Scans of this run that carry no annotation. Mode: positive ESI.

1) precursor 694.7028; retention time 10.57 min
694.711 100
579.533 70
676.698 15
379.393 8
337.343 5
634.639 5
323.327 4
634.670 2
282.314 2
319.331 2
677.527 2
606.680 2
606.644 2
356.372 2
338.387 1

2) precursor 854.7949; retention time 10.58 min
854.797 100
580.526 30
579.526 17
581.531 16
554.515 10
553.512 8
555.514 7
578.524 6
552.507 6
576.642 2
577.520 1
837.775 1
551.494 1
582.550 1
608.563 1
583.552 1
837.548 1

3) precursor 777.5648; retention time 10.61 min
777.563 100
690.748 72
386.280 15
385.275 14
392.295 11
662.605 8
393.295 7
312.325 7
340.353 7
760.809 6
760.757 3
385.251 3
88.117 3
759.528 3
592.544 2
537.624 2
719.782 2
662.637 2
592.520 2
504.468 2

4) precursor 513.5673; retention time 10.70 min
358.395 100
359.398 80
513.567 80
357.390 53
356.387 8
340.386 4
341.382 3
356.406 2
339.377 2
425.410 2

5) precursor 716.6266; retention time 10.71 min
369.350 100
339.293 14
378.276 10
601.515 6
575.517 6
699.575 4
565.650 4
564.650 4
320.295 4
376.353 4
699.622 3
257.223 3
656.623 2
147.121 2
161.133 2
219.218 2
165.173 2

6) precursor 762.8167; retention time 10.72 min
184.074 100
564.644 86
704.767 69
565.658 19
566.641 16
745.789 15
185.079 15
605.561 14
745.758 12
186.079 6
647.588 5
577.546 5
284.285 4
564.683 4
419.405 3
744.599 3
409.392 3
704.712 3

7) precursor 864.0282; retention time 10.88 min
590.560 100
564.546 80
563.541 43
589.558 37
846.793 28
578.519 19
577.517 14
605.539 6
618.598 5
604.538 5
579.532 5
591.539 3
592.569 3
606.557 3
828.833 2
564.498 2
308.298 2
786.693 2

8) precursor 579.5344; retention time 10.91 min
579.535 100
301.141 84

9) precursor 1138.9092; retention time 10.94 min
1138.913 100
502.290 49
752.553 35
459.249 5
414.277 1

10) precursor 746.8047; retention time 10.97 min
746.808 100
605.551 13
340.358 6
284.295 5
184.073 4
590.664 2
631.568 1
370.355 1
729.742 1
397.375 1
729.565 1

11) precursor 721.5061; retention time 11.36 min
721.498 100
606.552 14
580.538 3
663.720 3
620.715 3
604.637 2
451.235 2
397.276 2
59.063 2
623.501 2
660.708 2
605.552 1
451.207 1
704.522 1
347.284 1
184.074 1

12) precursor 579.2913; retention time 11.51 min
301.142 100
579.295 16

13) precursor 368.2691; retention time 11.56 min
88.113 100
368.270 65
89.116 48
323.309 7
90.120 7
199.964 4
351.235 3
333.278 2
323.953 2
238.971 2
308.002 2

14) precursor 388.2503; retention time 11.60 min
371.310 100
388.255 88
371.232 59
129.054 36
111.043 20
147.064 16
259.195 15
88.112 14
133.084 12
241.174 10
371.155 10
328.076 10
327.936 10
101.058 9
242.958 8
177.113 8
328.234 6
328.152 6
241.193 5
305.166 5
353.232 4
330.168 4

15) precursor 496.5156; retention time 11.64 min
496.520 100
408.421 28
479.496 15
414.272 15
425.446 2
302.147 1
184.069 1
72.083 1
478.215 1
339.284 1
438.267 1
277.206 1

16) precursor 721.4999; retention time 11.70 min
721.497 100
606.558 13
451.225 3
397.279 2
59.063 2
580.532 1
356.390 1
704.547 1
704.431 1
636.707 1
579.517 1
623.495 1

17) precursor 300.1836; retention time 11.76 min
283.176 100
239.997 54
88.115 45
265.174 29
166.986 27
265.218 24
133.084 22
197.954 22
247.201 22
130.937 21
283.265 20
102.130 18
282.276 17
186.997 16
247.243 14
89.062 14
265.240 13
247.176 13
258.147 11
121.101 11
171.026 11
218.075 10

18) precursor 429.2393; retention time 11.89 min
429.241 100
383.331 17
371.163 10
88.111 5
295.196 3
367.089 2
102.129 2
368.967 2
165.091 2
368.918 1
394.318 1
219.081 1
366.898 1
346.967 1
324.962 1
411.320 1
266.912 1
324.915 1
313.008 1
376.932 1
411.377 1
300.873 1

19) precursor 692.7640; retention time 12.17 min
692.764 100
328.357 88
414.269 34
577.520 25
413.267 20
356.388 10
301.141 9
302.144 7
370.404 5
538.594 4
300.325 3
454.498 2

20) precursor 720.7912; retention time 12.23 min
720.796 100
272.295 14
605.549 10
300.327 4
356.389 2
579.533 2
338.378 2
340.394 1

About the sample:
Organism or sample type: Mus musculus
Run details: material: dorsal root ganglia; treatment: high-fat diet plus streptozotocin, diet reversed to control; time: 24 weeks of age; strain: C57BL/6
Project: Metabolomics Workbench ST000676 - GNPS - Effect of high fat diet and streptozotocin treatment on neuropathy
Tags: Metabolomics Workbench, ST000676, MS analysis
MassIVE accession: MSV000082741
